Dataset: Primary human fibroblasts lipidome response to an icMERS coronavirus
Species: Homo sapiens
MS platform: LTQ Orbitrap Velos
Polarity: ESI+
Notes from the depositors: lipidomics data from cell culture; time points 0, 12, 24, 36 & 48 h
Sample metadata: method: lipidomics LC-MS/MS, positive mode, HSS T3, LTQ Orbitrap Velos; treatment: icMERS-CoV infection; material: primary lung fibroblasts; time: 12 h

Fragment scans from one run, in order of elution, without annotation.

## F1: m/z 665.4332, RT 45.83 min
peak_mz <- c(535.431, 541.564, 553.378, 591.464, 609.436, 630.743, 647.539, 648.651)
y <- c(12, 18, 43, 101, 279, 12, 999, 29)

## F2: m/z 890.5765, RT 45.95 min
peak_mz <- c(245.242, 286.972, 323.383, 470.788, 471.418, 489.352, 648.746, 707.792, 768.872, 786.828, 788.504, 803.696, 805.630, 811.688, 814.699, 831.604, 858.823, 872.563)
y <- c(205, 609, 258, 211, 246, 298, 355, 249, 209, 194, 390, 795, 999, 248, 221, 361, 202, 818)

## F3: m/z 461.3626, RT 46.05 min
peak_mz <- c(83.105, 97.009, 99.089, 112.990, 141.145, 148.977, 155.091, 167.029, 205.146, 289.184, 303.212, 305.186, 307.258, 321.287, 403.369, 441.725, 443.492, 444.392)
y <- c(61, 22, 231, 22, 313, 97, 183, 180, 26, 278, 157, 23, 999, 743, 24, 21, 156, 25)

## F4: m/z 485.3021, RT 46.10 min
peak_mz <- c(105.846, 115.983, 118.127, 138.102, 177.983, 247.721, 257.107, 259.275, 330.175, 344.195, 357.760, 425.294, 457.700)
y <- c(85, 61, 72, 72, 83, 67, 924, 71, 106, 102, 72, 999, 79)

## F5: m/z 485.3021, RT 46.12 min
peak_mz <- c(195.166, 257.070, 281.235, 291.320, 305.269, 329.246, 344.255, 397.156, 419.439, 425.415, 426.367, 429.364, 442.457, 449.540, 453.405, 466.565, 467.408, 468.424)
y <- c(44, 43, 68, 72, 84, 58, 55, 39, 61, 999, 97, 94, 39, 48, 49, 176, 839, 251)

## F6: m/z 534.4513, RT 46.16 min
peak_mz <- c(181.107, 207.054, 235.086, 236.121, 306.350, 307.210, 382.425, 411.403, 444.710, 447.423, 498.871, 502.694, 509.410, 515.683, 516.520, 517.418, 525.362, 526.062)
y <- c(90, 58, 89, 89, 85, 50, 62, 120, 99, 143, 51, 102, 101, 146, 999, 301, 89, 163)

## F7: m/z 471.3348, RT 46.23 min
peak_mz <- c(270.225, 271.293, 278.072, 299.196, 329.224, 330.170, 331.246, 345.711, 356.428, 359.389, 371.339, 383.388, 411.172, 412.497, 413.337, 453.346, 454.362, 456.323)
y <- c(417, 445, 116, 66, 432, 707, 290, 66, 69, 118, 64, 84, 88, 243, 130, 999, 78, 183)

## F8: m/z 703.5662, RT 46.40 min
peak_mz <- c(184.025, 185.039, 186.041, 645.597, 647.612, 671.608, 685.697, 686.754)
y <- c(999, 257, 102, 34, 12, 19, 195, 20)

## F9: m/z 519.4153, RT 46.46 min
peak_mz <- c(280.340, 290.360, 353.273, 363.280, 389.207, 407.347, 430.764, 435.414, 445.937, 461.425, 463.372, 474.344, 483.658, 484.508, 491.799, 501.568, 502.598, 503.270)
y <- c(79, 88, 37, 81, 79, 82, 67, 70, 56, 38, 906, 60, 60, 106, 88, 999, 184, 63)

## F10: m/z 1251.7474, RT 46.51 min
peak_mz <- c(730.399, 731.354, 884.763, 885.712, 886.725, 1046.817, 1047.741, 1048.828)
y <- c(38, 33, 349, 999, 413, 112, 752, 370)

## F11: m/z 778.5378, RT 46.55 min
peak_mz <- c(183.984, 249.942, 327.789, 494.466, 506.318, 516.368, 532.410, 593.547, 637.702, 654.784, 656.668, 691.528, 718.258, 719.556, 735.705, 760.142, 760.836, 761.660)
y <- c(999, 13, 12, 25, 17, 13, 15, 33, 22, 103, 12, 121, 17, 51, 18, 15, 34, 37)

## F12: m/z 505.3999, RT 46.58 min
peak_mz <- c(189.184, 306.319, 365.424, 371.255, 377.826, 403.782, 429.369, 431.442, 441.355, 445.413, 449.514, 459.345, 470.045, 486.885, 487.547, 488.584, 489.343, 497.008)
y <- c(110, 133, 103, 85, 95, 106, 302, 129, 100, 223, 115, 237, 140, 366, 999, 182, 174, 469)

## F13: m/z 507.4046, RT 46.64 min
peak_mz <- c(171.029, 200.820, 225.265, 241.169, 243.046, 253.136, 271.338, 307.280, 338.269, 433.412, 447.456, 461.539, 462.474, 477.511, 489.584, 490.493, 495.530, 498.490)
y <- c(39, 29, 57, 38, 52, 103, 28, 28, 27, 26, 78, 214, 999, 37, 523, 91, 46, 43)

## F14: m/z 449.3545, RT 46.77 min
peak_mz <- c(85.085, 86.085, 99.061, 100.034, 141.074, 142.094, 143.118, 148.964, 149.967, 150.982, 167.015, 289.219, 290.198, 291.193, 307.217, 308.284, 309.230, 431.524)
y <- c(232, 105, 176, 130, 725, 578, 166, 128, 109, 58, 24, 329, 999, 899, 48, 184, 180, 183)

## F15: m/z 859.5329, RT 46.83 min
peak_mz <- c(203.123, 265.059, 283.035, 283.812, 413.346, 441.516, 469.425, 577.716, 599.651, 603.427, 617.670, 674.784, 723.717, 772.754, 774.803, 799.856, 841.673)
y <- c(15, 35, 999, 24, 88, 14, 93, 469, 430, 19, 66, 32, 18, 15, 12, 12, 23)

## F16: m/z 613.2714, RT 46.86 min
peak_mz <- c(239.229, 340.057, 593.926, 595.138, 596.282)
y <- c(575, 293, 29, 70, 999)

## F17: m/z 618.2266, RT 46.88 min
peak_mz <- c(251.205, 321.158, 501.734, 503.788, 515.577, 521.759, 531.531, 533.581, 541.560, 558.719, 559.509, 564.656, 581.627, 583.657, 589.432, 599.682, 600.727, 601.427)
y <- c(171, 215, 115, 381, 183, 142, 190, 196, 206, 120, 134, 236, 249, 174, 149, 978, 999, 486)

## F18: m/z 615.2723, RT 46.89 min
peak_mz <- c(239.226, 240.240, 241.288, 258.271, 265.324, 268.171, 340.073, 341.128, 342.117, 415.348, 471.560, 541.574, 579.674, 582.167, 595.928, 597.018, 598.235, 598.890)
y <- c(420, 90, 126, 11, 12, 11, 55, 64, 223, 22, 11, 11, 14, 17, 20, 99, 999, 29)

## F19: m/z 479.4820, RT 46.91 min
peak_mz <- c(109.083, 111.125, 123.084, 125.027, 137.020, 139.063, 151.071, 165.163, 179.136, 191.229, 193.135, 207.221, 233.199, 235.247, 249.280, 434.489, 443.478, 461.502)
y <- c(446, 350, 521, 552, 296, 270, 543, 334, 341, 212, 564, 234, 216, 208, 183, 310, 538, 999)

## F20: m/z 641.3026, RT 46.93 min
peak_mz <- c(147.008, 211.062, 283.256, 354.200, 363.445, 395.448, 463.502, 517.395, 537.325, 565.677, 580.337, 583.832, 585.622, 606.634, 609.776, 622.781, 623.608, 624.712)
y <- c(117, 95, 160, 395, 159, 118, 121, 999, 122, 234, 113, 86, 82, 128, 98, 183, 446, 328)

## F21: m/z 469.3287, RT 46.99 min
peak_mz <- c(170.987, 189.130, 235.121, 315.341, 329.218, 330.261, 340.371, 401.158, 408.485, 409.382, 413.471, 425.497, 433.376, 437.412, 450.725, 451.490, 452.421, 460.392)
y <- c(31, 50, 20, 20, 999, 47, 21, 17, 22, 41, 21, 20, 19, 24, 121, 436, 291, 17)

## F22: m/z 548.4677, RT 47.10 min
peak_mz <- c(151.173, 211.261, 214.993, 226.144, 251.190, 270.211, 296.247, 359.284, 371.377, 448.540, 471.307, 478.676, 512.545, 530.535, 531.553, 537.356, 540.171, 540.778)
y <- c(54, 63, 76, 95, 64, 145, 106, 81, 98, 110, 55, 59, 108, 999, 554, 196, 63, 240)

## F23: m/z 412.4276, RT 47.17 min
peak_mz <- c(131.076, 135.919, 150.018, 151.950, 171.006, 189.016, 209.858, 226.898, 301.141, 333.846, 333.969, 412.432)
y <- c(18, 17, 19, 21, 80, 222, 17, 20, 999, 20, 20, 39)

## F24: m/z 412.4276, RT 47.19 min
peak_mz <- c(152.109, 167.197, 224.211, 231.231, 241.261, 301.237, 313.331, 325.304, 326.681, 335.383, 342.395, 353.724, 359.403, 364.440, 367.387, 394.466, 395.474, 403.928)
y <- c(61, 78, 73, 53, 72, 495, 54, 57, 64, 70, 172, 60, 133, 59, 95, 999, 882, 109)

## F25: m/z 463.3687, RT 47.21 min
peak_mz <- c(99.033, 100.080, 141.029, 142.030, 155.042, 156.190, 193.015, 289.188, 290.160, 291.186, 304.232, 305.227, 308.190, 309.158, 322.211, 323.186, 445.499, 446.273)
y <- c(376, 291, 547, 666, 400, 333, 293, 234, 514, 510, 517, 490, 472, 604, 288, 484, 999, 545)

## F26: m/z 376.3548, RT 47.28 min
peak_mz <- c(140.100, 165.017, 177.993, 181.018, 198.102, 206.135, 207.260, 237.096, 245.138, 259.192, 274.094, 302.162, 316.091, 341.268, 344.285, 347.424, 359.368, 368.243)
y <- c(81, 360, 55, 64, 177, 335, 127, 152, 145, 119, 107, 69, 213, 231, 318, 185, 999, 307)

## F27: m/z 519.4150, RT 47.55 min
peak_mz <- c(165.088, 169.023, 209.201, 221.122, 269.251, 389.460, 403.296, 419.445, 435.281, 457.740, 459.541, 463.385, 474.440, 477.528, 484.490, 501.597, 502.467, 510.658)
y <- c(61, 41, 33, 71, 40, 52, 38, 44, 43, 39, 152, 43, 50, 80, 34, 999, 354, 66)

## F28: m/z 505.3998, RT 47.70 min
peak_mz <- c(155.167, 164.100, 221.185, 241.061, 249.260, 327.280, 337.372, 353.377, 377.436, 439.868, 445.518, 447.488, 448.431, 449.500, 459.659, 476.456, 488.753, 496.827)
y <- c(149, 147, 293, 193, 156, 137, 186, 157, 133, 136, 434, 407, 456, 943, 395, 144, 999, 669)

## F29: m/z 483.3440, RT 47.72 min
peak_mz <- c(171.028, 255.304, 283.246, 297.317, 329.182, 330.065, 343.242, 371.444, 394.456, 409.202, 423.406, 427.461, 438.352, 441.348, 448.653, 464.474, 465.460, 466.434)
y <- c(169, 86, 91, 86, 865, 97, 628, 74, 56, 52, 143, 68, 56, 73, 91, 257, 999, 614)

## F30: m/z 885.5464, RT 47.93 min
peak_mz <- c(203.075, 265.019, 282.956, 441.355, 603.582, 621.434, 625.573, 626.520, 643.608, 723.586, 800.597, 867.767)
y <- c(10, 37, 999, 15, 599, 14, 640, 21, 83, 12, 29, 12)

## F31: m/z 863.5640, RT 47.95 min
peak_mz <- c(184.926, 468.348, 581.475, 603.791, 621.595, 670.356, 675.516, 677.935, 678.786, 717.807, 760.864, 776.343, 777.682, 778.811, 803.513, 804.886, 827.974, 845.921)
y <- c(74, 103, 282, 228, 92, 103, 99, 350, 999, 77, 67, 196, 76, 91, 82, 310, 102, 289)

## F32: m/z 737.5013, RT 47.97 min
peak_mz <- c(95.086, 184.073, 185.077, 364.046, 402.284, 418.049, 552.511, 596.473, 619.385, 630.392)
y <- c(57, 999, 108, 53, 69, 52, 120, 85, 50, 55)

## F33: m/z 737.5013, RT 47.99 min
peak_mz <- c(184.069, 309.307, 408.731, 440.345, 479.769, 481.502, 551.655, 552.602, 595.639, 596.659, 625.579, 639.640, 677.626, 679.974, 701.607, 716.680, 719.265, 719.951)
y <- c(25, 13, 16, 19, 17, 14, 153, 999, 45, 323, 26, 23, 30, 21, 16, 13, 33, 13)

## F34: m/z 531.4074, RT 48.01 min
peak_mz <- c(111.122, 122.865, 125.013, 167.088, 169.186, 185.176, 255.129, 273.151, 291.156, 345.188, 363.245, 419.336, 475.342, 513.423)
y <- c(65, 18, 26, 35, 12, 25, 16, 334, 285, 999, 18, 11, 26, 404)

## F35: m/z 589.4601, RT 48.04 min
peak_mz <- c(251.209, 259.249, 261.282, 286.319, 327.388, 359.334, 414.313, 429.285, 473.666, 515.678, 516.280, 529.519, 530.332, 531.534, 545.421, 570.668, 571.596, 572.580)
y <- c(88, 67, 87, 107, 181, 71, 78, 72, 95, 119, 133, 135, 75, 999, 107, 241, 582, 120)

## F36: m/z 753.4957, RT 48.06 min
peak_mz <- c(184.039, 228.130, 321.252, 364.432, 393.420, 570.608, 617.395, 624.496, 633.948, 653.390, 655.835, 668.341, 677.642, 680.577, 694.617, 719.615, 735.610, 736.653)
y <- c(354, 230, 182, 232, 328, 376, 185, 243, 258, 313, 894, 179, 272, 285, 999, 180, 450, 298)

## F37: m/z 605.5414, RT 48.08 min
peak_mz <- c(135.110, 149.149, 163.182, 190.998, 249.303, 265.263, 266.325, 322.336, 323.404, 489.718, 493.458, 530.750, 531.660, 532.613, 545.954, 549.629, 587.522, 588.338)
y <- c(114, 121, 111, 89, 154, 786, 999, 128, 186, 155, 132, 137, 376, 108, 92, 139, 517, 245)

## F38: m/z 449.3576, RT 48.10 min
peak_mz <- c(85.085, 99.096, 100.137, 141.089, 142.062, 143.111, 149.034, 150.051, 151.087, 289.195, 290.204, 291.172, 307.341, 308.334, 309.319, 389.477, 431.468, 432.681)
y <- c(279, 346, 115, 710, 807, 197, 198, 237, 74, 559, 863, 999, 63, 251, 289, 77, 708, 147)

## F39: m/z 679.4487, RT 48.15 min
peak_mz <- c(125.000, 184.074, 185.077, 439.203, 455.197, 493.251, 495.266, 511.261, 549.315, 551.329, 567.324, 605.379, 623.385)
y <- c(21, 999, 165, 40, 23, 16, 64, 226, 17, 23, 167, 11, 41)

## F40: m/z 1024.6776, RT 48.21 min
peak_mz <- c(490.583, 502.585, 520.578, 521.498, 538.557, 682.698, 700.759, 768.459, 795.716, 809.751, 844.766, 845.806, 861.946, 862.715, 907.703, 939.590, 1005.809, 1006.876)
y <- c(20, 47, 587, 22, 99, 164, 29, 12, 14, 16, 235, 13, 14, 100, 15, 33, 26, 999)

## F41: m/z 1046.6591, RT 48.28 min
peak_mz <- c(527.284, 884.775, 885.752)
y <- c(19, 999, 179)

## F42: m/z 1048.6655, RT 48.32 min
peak_mz <- c(527.228, 884.777, 885.699, 886.691, 887.782)
y <- c(23, 151, 999, 495, 74)

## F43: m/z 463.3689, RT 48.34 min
peak_mz <- c(85.115, 99.133, 100.028, 141.092, 142.036, 156.200, 289.164, 290.165, 291.203, 303.121, 304.266, 305.238, 308.359, 309.308, 322.339, 323.308, 351.314, 446.418)
y <- c(442, 492, 250, 999, 581, 360, 542, 782, 864, 355, 792, 996, 326, 620, 515, 317, 611, 638)

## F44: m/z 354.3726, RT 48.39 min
peak_mz <- c(103.042, 115.022, 130.056, 141.045, 151.086, 175.088, 191.782, 232.117, 234.266, 247.150, 266.951, 270.340, 294.287, 295.358, 308.260, 310.359, 336.389, 337.306)
y <- c(999, 46, 94, 131, 110, 411, 45, 41, 51, 88, 102, 43, 72, 90, 131, 119, 573, 620)

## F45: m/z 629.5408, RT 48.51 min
peak_mz <- c(203.204, 204.150, 269.256, 270.319, 271.222, 286.287, 341.365, 342.357, 343.346, 344.320, 397.453)
y <- c(25, 19, 46, 44, 18, 11, 632, 999, 418, 28, 16)

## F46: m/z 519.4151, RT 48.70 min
peak_mz <- c(209.225, 237.138, 335.279, 356.336, 357.391, 358.342, 369.362, 400.379, 409.349, 412.224, 435.393, 443.440, 461.345, 463.470, 483.695, 501.525, 502.537, 511.376)
y <- c(43, 43, 47, 135, 209, 108, 42, 56, 61, 39, 39, 51, 184, 129, 80, 999, 106, 80)

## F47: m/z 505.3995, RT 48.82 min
peak_mz <- c(133.065, 179.067, 216.155, 265.183, 266.962, 273.238, 361.335, 365.404, 387.324, 420.413, 421.499, 447.541, 459.444, 463.690, 487.520, 488.419, 489.511, 497.260)
y <- c(33, 52, 33, 57, 41, 47, 43, 51, 51, 58, 57, 209, 66, 54, 999, 165, 57, 175)

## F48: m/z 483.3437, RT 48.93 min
peak_mz <- c(216.145, 247.141, 267.312, 282.343, 283.239, 329.236, 329.891, 341.366, 343.294, 400.016, 423.517, 425.418, 447.487, 452.662, 464.745, 465.427, 466.514, 474.680)
y <- c(922, 107, 141, 82, 153, 176, 82, 86, 286, 71, 146, 105, 64, 68, 203, 697, 999, 419)

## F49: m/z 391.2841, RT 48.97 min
peak_mz <- c(71.032, 113.044, 148.966, 166.973, 261.012, 279.133, 373.445)
y <- c(99, 229, 999, 220, 124, 820, 24)

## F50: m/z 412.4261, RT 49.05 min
peak_mz <- c(99.091, 171.059, 183.136, 250.185, 258.291, 301.173, 314.377, 324.222, 334.127, 339.279, 346.320, 349.357, 367.841, 369.381, 377.422, 384.461, 396.971, 404.470)
y <- c(101, 122, 153, 103, 144, 999, 130, 153, 129, 135, 108, 101, 111, 102, 166, 219, 199, 146)

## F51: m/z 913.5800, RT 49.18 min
peak_mz <- c(317.145, 329.389, 341.363, 369.437, 583.531, 597.889, 629.663, 653.653, 654.393, 671.743, 727.433, 826.599, 828.620, 829.823, 843.639, 854.661, 895.555, 896.777)
y <- c(14, 25, 95, 129, 15, 17, 23, 999, 27, 17, 18, 21, 132, 18, 16, 15, 20, 22)

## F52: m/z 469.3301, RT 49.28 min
peak_mz <- c(171.081, 195.168, 213.210, 247.247, 329.221, 343.350, 383.212, 385.436, 395.402, 409.349, 411.423, 422.439, 423.666, 424.517, 439.432, 441.539, 451.501, 452.503)
y <- c(69, 51, 48, 47, 999, 49, 49, 99, 60, 346, 83, 46, 116, 63, 90, 49, 988, 856)

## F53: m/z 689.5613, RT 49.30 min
peak_mz <- c(184.023, 547.742, 548.530, 654.757, 671.648, 672.750)
y <- c(999, 21, 248, 38, 170, 50)

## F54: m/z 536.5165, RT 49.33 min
peak_mz <- c(147.066, 149.045, 167.055, 186.858, 221.084, 223.065, 225.044, 239.094, 259.917, 281.051, 281.752, 299.062, 341.021, 344.977, 352.436, 406.145, 415.038, 484.878)
y <- c(163, 577, 91, 71, 109, 110, 108, 97, 71, 999, 71, 888, 96, 312, 69, 72, 203, 87)

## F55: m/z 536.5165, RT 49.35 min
peak_mz <- c(194.210, 280.285, 281.171, 282.270, 299.103, 415.154, 431.686, 433.269, 476.896, 477.569, 478.566, 494.558, 500.414, 503.162, 504.220, 519.033, 519.893, 520.764)
y <- c(14, 21, 161, 54, 52, 33, 17, 19, 39, 26, 106, 39, 14, 304, 25, 999, 112, 21)

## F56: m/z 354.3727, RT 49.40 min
peak_mz <- c(103.088, 127.076, 175.111, 175.855, 220.269, 223.867, 227.055, 256.276, 267.123, 285.223, 294.249, 295.264, 309.374, 319.284, 320.208, 325.403, 335.194, 337.405)
y <- c(473, 88, 260, 67, 95, 97, 58, 75, 115, 59, 208, 94, 76, 53, 59, 52, 71, 999)

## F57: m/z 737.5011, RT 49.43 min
peak_mz <- c(146.982, 184.073, 185.076, 212.211, 299.144, 327.174, 345.184, 359.101, 456.737, 507.714, 552.501, 554.490, 556.324, 605.379, 639.440, 658.342, 661.428, 678.479)
y <- c(62, 354, 45, 33, 88, 141, 56, 34, 35, 33, 50, 385, 37, 59, 999, 36, 78, 163)

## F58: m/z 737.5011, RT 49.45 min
peak_mz <- c(184.048, 298.347, 317.166, 453.288, 462.279, 482.831, 483.540, 551.587, 552.583, 554.647, 578.912, 596.631, 597.478, 639.550, 655.770, 678.612, 679.543, 719.802)
y <- c(70, 16, 21, 25, 19, 15, 16, 76, 693, 57, 31, 32, 18, 999, 16, 620, 448, 88)

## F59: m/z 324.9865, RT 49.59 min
peak_mz <- c(117.013, 137.008, 143.109, 159.054, 163.192, 181.180, 196.118, 199.239, 205.239, 217.180, 235.186, 237.208, 239.119, 265.271, 269.252, 279.263, 289.315, 307.352)
y <- c(101, 74, 83, 130, 151, 203, 72, 64, 249, 67, 157, 112, 84, 462, 260, 175, 404, 999)

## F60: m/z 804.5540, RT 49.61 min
peak_mz <- c(184.021, 184.875, 476.518, 494.544, 550.535, 568.472, 619.788, 620.729, 621.616, 717.643, 743.697, 744.705, 745.639, 746.723, 769.775, 785.919, 786.857, 787.860)
y <- c(999, 21, 16, 12, 21, 16, 48, 43, 54, 22, 13, 186, 224, 17, 14, 17, 49, 15)

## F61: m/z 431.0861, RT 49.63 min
peak_mz <- c(341.039, 342.029, 343.027, 345.006, 358.999, 360.013, 361.013)
y <- c(223, 364, 999, 13, 65, 94, 278)

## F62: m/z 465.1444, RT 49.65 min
peak_mz <- c(149.045, 150.043, 151.041, 167.055, 226.042, 227.037, 327.984, 341.010, 342.019, 343.015, 344.016, 359.031, 360.029, 361.026, 362.026, 432.087, 447.415, 448.113)
y <- c(210, 77, 142, 55, 49, 46, 40, 53, 217, 429, 933, 40, 187, 382, 999, 452, 69, 34)

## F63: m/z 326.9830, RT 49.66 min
peak_mz <- c(310.963, 311.960, 326.984)
y <- c(10, 7, 999)

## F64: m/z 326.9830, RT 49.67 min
peak_mz <- c(95.118, 133.036, 167.187, 174.999, 184.864, 193.048, 200.138, 205.233, 215.188, 228.257, 238.219, 249.305, 251.016, 259.253, 266.257, 267.160, 291.276, 308.313)
y <- c(33, 59, 54, 106, 41, 31, 59, 30, 29, 35, 51, 73, 999, 33, 84, 75, 59, 112)

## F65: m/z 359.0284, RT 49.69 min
peak_mz <- c(123.150, 149.143, 168.973, 177.201, 189.193, 197.136, 227.217, 253.214, 267.122, 271.203, 274.894, 303.168, 313.363, 317.267, 329.718, 341.221, 342.238, 342.914)
y <- c(140, 76, 76, 226, 165, 174, 78, 51, 89, 373, 82, 85, 144, 81, 184, 999, 310, 126)

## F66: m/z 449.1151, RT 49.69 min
peak_mz <- c(147.067, 149.045, 149.062, 150.044, 151.042, 169.052, 225.055, 227.039, 326.980, 327.980, 328.985, 343.016, 344.015, 345.013, 360.029, 361.026, 362.027, 363.024)
y <- c(40, 344, 60, 95, 310, 61, 60, 81, 46, 46, 67, 368, 286, 905, 53, 472, 330, 999)

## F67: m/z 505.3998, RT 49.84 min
peak_mz <- c(97.858, 126.010, 156.038, 228.948, 340.992)
y <- c(370, 381, 407, 470, 999)

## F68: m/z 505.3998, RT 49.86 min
peak_mz <- c(130.102, 249.044, 252.261, 266.321, 309.334, 343.139, 351.262, 435.536, 442.793, 445.546, 459.556, 469.467, 470.407, 486.592, 487.536, 488.517, 496.814, 497.471)
y <- c(58, 48, 49, 111, 49, 103, 57, 44, 48, 57, 67, 45, 104, 141, 999, 307, 235, 96)

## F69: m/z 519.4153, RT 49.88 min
peak_mz <- c(207.157, 231.111, 263.167, 299.109, 348.267, 387.412, 403.389, 407.467, 417.478, 459.678, 461.526, 463.445, 471.576, 473.540, 483.572, 491.753, 501.564, 511.607)
y <- c(51, 68, 51, 46, 56, 55, 56, 47, 54, 184, 89, 71, 54, 44, 111, 100, 999, 68)

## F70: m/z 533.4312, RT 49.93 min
peak_mz <- c(280.239, 289.246, 293.363, 347.334, 351.191, 417.440, 459.541, 473.564, 474.719, 475.514, 477.471, 487.672, 491.494, 503.548, 505.727, 515.568, 516.580, 525.092)
y <- c(41, 54, 69, 54, 58, 55, 78, 123, 66, 180, 46, 70, 42, 44, 64, 999, 169, 132)

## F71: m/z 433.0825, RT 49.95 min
peak_mz <- c(85.022, 99.054, 127.095, 141.100, 148.917, 275.098, 289.195, 293.175, 307.225, 321.026, 343.090, 344.030, 345.041, 361.193, 363.040, 414.482, 415.433, 416.464)
y <- c(381, 247, 637, 619, 272, 999, 610, 218, 196, 176, 455, 408, 856, 154, 303, 210, 748, 139)

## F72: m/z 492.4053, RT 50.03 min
peak_mz <- c(99.090, 109.068, 122.032, 126.871, 149.023, 150.859, 240.798, 270.244, 437.718, 492.403)
y <- c(250, 208, 223, 278, 827, 216, 233, 671, 282, 999)

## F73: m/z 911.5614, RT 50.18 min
peak_mz <- c(283.054, 465.420, 627.483, 629.685, 651.659, 669.683)
y <- c(473, 11, 13, 270, 999, 56)

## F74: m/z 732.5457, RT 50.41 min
peak_mz <- c(183.986, 184.967, 185.968, 478.401, 578.656, 673.341, 714.785, 715.593)
y <- c(999, 192, 121, 12, 14, 13, 16, 20)
